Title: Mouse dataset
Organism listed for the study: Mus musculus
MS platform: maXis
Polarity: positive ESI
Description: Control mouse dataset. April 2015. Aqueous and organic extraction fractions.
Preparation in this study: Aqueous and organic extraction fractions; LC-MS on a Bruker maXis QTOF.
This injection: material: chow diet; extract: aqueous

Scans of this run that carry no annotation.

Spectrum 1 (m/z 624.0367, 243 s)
477.9866 5
540.0039 12
622.0283 100

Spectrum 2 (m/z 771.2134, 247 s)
129.1018 12
143.0798 9
171.0753 17
175.0362 26
185.0912 9
207.0637 100
208.0674 15
249.0777 9
255.0638 40
256.0696 10
301.0701 21
313.0689 9
337.0714 10
369.1171 12
379.0807 9
409.0816 9
427.1016 9
463.1176 14
651.1719 9
705.1816 15
736.1820 10
753.1973 11

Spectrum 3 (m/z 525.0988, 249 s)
129.1015 31
136.0762 25
147.1101 24
151.0432 24
162.0361 27
169.1333 24
175.1206 25
181.0586 26
181.1432 25
187.0667 25
204.0986 39
213.0756 24
227.1109 23
249.1504 35
253.1401 24
255.0640 29
256.0704 31
277.0446 100
416.2656 29
481.1132 71
482.1127 36
525.0947 30

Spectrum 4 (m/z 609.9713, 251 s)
110.0729 5
114.0644 6
117.0323 7
129.1016 10
130.0482 6
136.0809 5
145.0282 36
149.0585 8
173.0882 10
175.0364 13
177.0537 100
178.0569 18
181.0493 28
182.0501 7
207.0628 9
208.0681 6
215.1380 23
216.1335 7
219.0998 13
243.1372 12
245.1882 6
310.1557 6

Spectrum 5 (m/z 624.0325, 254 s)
477.9869 4
540.0051 12
622.0284 100

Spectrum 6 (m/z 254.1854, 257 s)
107.0843 12
109.1019 11
111.1277 15
114.0662 65
119.0824 16
124.0483 11
134.0573 13
139.1215 18
140.1272 11
142.0705 11
157.0988 12
173.1286 11
178.0998 11
180.0629 11
181.0202 11
182.0150 11
192.0669 11
202.0219 13
210.1617 68
226.0718 11
228.0423 11
254.1856 100

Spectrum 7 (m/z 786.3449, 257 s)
110.0684 42
120.0809 40
127.0861 64
129.1006 63
136.0774 52
143.0801 52
145.0937 41
155.0812 82
169.0932 40
171.0757 79
205.0978 100
238.1141 33
255.0612 44
271.0562 33
273.1229 61
306.1438 45
311.1417 33
313.1465 36
314.1471 37
396.1871 32
639.3317 37
784.4145 36

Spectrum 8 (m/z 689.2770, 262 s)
120.0781 55
129.1022 74
136.0760 49
155.0813 35
167.0751 41
169.1348 38
183.1138 41
201.1220 35
215.1371 70
219.1326 39
226.1185 62
228.1358 60
238.1123 49
258.1136 36
269.0716 38
337.1531 34
357.1702 52
386.2175 34
501.1920 35
657.2485 88
658.2568 51
689.2836 100

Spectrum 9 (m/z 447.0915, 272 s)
136.0807 8
141.0145 6
153.0179 10
163.0410 7
169.1349 6
171.1245 7
176.1189 6
195.1175 9
201.0525 7
216.1065 8
225.0509 12
225.1585 7
230.1381 6
253.0465 16
270.1192 7
271.0583 100
272.0652 14
283.0586 66
284.0644 13
285.0708 22
287.0564 18
348.2160 6

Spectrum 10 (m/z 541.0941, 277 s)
110.0686 8
129.1011 16
147.1138 6
151.0416 6
181.0513 7
181.1186 7
197.1278 6
227.0555 8
255.1046 6
258.1321 6
271.0574 39
277.1133 7
291.1396 6
293.0431 100
294.0432 13
308.0693 7
309.0002 6
345.0278 7
442.2138 7
455.0934 8
497.1055 6
541.0947 27

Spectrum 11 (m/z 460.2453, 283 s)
104.0498 5
109.0673 4
120.0787 4
129.1037 6
138.0952 6
139.0854 5
146.0632 6
147.0437 5
149.0938 4
167.0694 5
255.0649 100
256.0676 20
257.0746 7
299.0892 23
300.1013 7
460.2397 4

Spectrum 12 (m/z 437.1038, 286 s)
105.0695 23
107.0465 19
109.0263 18
129.1035 17
147.0417 21
148.0139 17
153.0171 24
157.0663 21
176.0359 17
184.0722 24
191.0299 16
204.1024 32
251.0514 43
271.0606 30
273.0748 20
273.1515 17
298.1184 22
355.1710 17
366.1407 19
377.0747 45
435.2356 25
437.1025 100

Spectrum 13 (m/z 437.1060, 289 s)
131.0602 33
147.0421 89
177.0542 37
181.0846 33
184.0709 53
204.1006 41
219.0163 40
227.1177 27
229.1196 38
251.0571 35
251.1022 26
256.0589 39
271.0588 38
272.0591 40
275.1793 34
281.1313 26
292.2025 28
300.1358 26
309.0273 35
380.1108 27
403.1181 28
437.1053 100

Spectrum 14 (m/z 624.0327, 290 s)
477.9871 6
540.0054 14
558.0161 4
622.0291 100

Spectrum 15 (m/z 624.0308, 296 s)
477.9882 4
540.0051 11
622.0285 100

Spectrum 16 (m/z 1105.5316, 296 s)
163.0537 23
198.1239 21
204.0827 27
226.1165 69
227.1192 21
239.1133 25
240.0948 22
257.1258 27
268.0851 23
271.0634 22
326.1800 26
354.1751 100
439.3534 25
453.3366 43
454.3436 22
467.2621 20
471.3453 22
482.2381 35
501.2395 26
638.3239 20
719.3091 20
723.3734 22

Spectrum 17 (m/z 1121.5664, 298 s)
120.0786 47
145.0466 22
189.1627 21
198.1239 22
226.1167 73
227.1190 24
257.1241 45
274.0900 25
354.1758 100
355.1802 47
368.1524 23
421.3485 20
439.3564 32
455.3481 41
456.3487 20
457.3628 33
482.2313 40
483.2252 29
596.2987 21
610.3013 35
706.3505 20
723.3714 23

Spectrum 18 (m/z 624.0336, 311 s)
477.9885 6
540.0056 14
558.0152 6
622.0286 100

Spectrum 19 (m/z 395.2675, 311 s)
107.0845 5
149.0840 5
150.0906 10
151.0950 5
161.0935 4
174.0921 6
175.0752 4
178.1213 100
179.1233 20
190.1208 6
201.0875 9
202.1229 21
263.0844 4
271.1692 5
361.2484 4
379.2389 5
393.2244 4

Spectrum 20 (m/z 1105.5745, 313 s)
115.0841 16
129.0558 22
147.0628 21
163.0580 28
177.0475 15
179.0352 18
198.1210 22
226.1160 70
240.0993 18
257.1216 21
274.0943 16
292.0999 16
305.0896 25
354.1754 51
355.1729 17
421.3432 61
422.3500 18
439.3561 100
440.3618 33
457.3667 59
458.3607 19
482.2351 16

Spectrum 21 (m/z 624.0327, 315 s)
477.9875 5
540.0048 13
622.0287 100

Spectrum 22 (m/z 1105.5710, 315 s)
126.0531 36
141.0190 26
145.0454 23
186.0756 24
204.0857 75
226.1170 79
227.1235 32
240.0957 30
256.0853 25
257.1257 29
274.0938 32
292.0998 23
354.1765 87
421.3448 98
439.3560 100
457.3630 71
472.2112 27
482.2319 47
603.4225 25
706.3651 25
707.3524 23
764.3908 29

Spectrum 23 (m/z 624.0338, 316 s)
477.9902 5
540.0045 12
622.0289 100

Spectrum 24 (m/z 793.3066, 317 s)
102.0559 26
120.0822 21
129.1039 29
136.0743 27
173.0620 23
174.0936 22
187.1470 24
211.0577 27
227.1171 21
240.0952 27
263.0587 27
270.0863 22
279.1028 21
329.0850 30
363.0618 27
368.2188 26
452.2458 22
525.1102 100
526.1166 28
553.2360 27
586.7506 24
604.3087 21

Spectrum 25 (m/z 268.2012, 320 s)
95.0898 7
114.0646 8
132.0897 6
143.0875 6
145.0972 6
147.0804 11
165.1370 38
168.1062 7
185.1275 6
189.0137 6
193.0822 9
193.1569 6
202.0529 8
204.1376 6
208.1777 15
215.1444 6
221.0667 7
222.1279 6
236.1759 100
237.1759 17
249.1474 6
268.2038 15

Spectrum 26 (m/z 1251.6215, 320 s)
147.0627 34
163.0586 33
183.1444 30
199.1046 29
201.1176 30
203.1748 37
226.1164 69
243.0869 30
257.1307 31
274.0900 41
309.1172 29
354.1738 57
373.1867 35
406.3627 40
423.3613 100
424.3680 41
441.3682 56
473.3215 36
537.2046 28
693.3660 31
1016.5366 34
1196.6017 31

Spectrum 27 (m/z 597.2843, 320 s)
129.1000 9
136.0759 10
137.0812 8
151.0418 8
159.0984 9
160.0964 8
167.1194 8
177.0535 8
179.0734 9
184.0727 100
185.0752 11
187.0857 7
206.1243 10
215.1385 8
233.1278 9
345.1768 18
346.1855 9
458.1699 15
470.2607 36
471.2699 14
486.2803 8
595.3505 23

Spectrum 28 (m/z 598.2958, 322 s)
129.1003 13
147.0437 11
160.0939 7
163.0359 7
181.0532 7
184.0716 100
200.1423 9
204.1033 12
220.0947 6
271.0642 8
308.1981 11
339.1259 7
345.1821 10
355.1540 8
358.1044 8
437.1100 7
438.2347 10
454.2317 19
455.2263 6
470.2653 13
501.2638 7
598.3008 9

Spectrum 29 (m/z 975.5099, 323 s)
163.0576 34
189.0828 25
198.0849 28
204.0865 25
216.0972 26
217.1327 35
219.1759 28
226.1175 100
257.1205 26
274.0911 31
337.1491 25
354.1721 58
355.1712 38
421.3509 29
437.3382 26
439.3552 54
440.3532 28
455.3485 53
457.3663 64
473.3503 27
493.2470 26
702.0266 32

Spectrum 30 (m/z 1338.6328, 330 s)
127.0380 53
145.0484 38
169.0496 38
198.1211 28
213.0840 33
217.1287 36
226.1187 76
231.0486 30
243.1413 37
247.0789 27
249.0603 61
255.0865 29
339.1979 28
354.1777 100
355.1735 45
423.3615 81
439.3566 34
441.3702 65
442.3767 28
598.3073 26
599.3893 31
707.3746 26
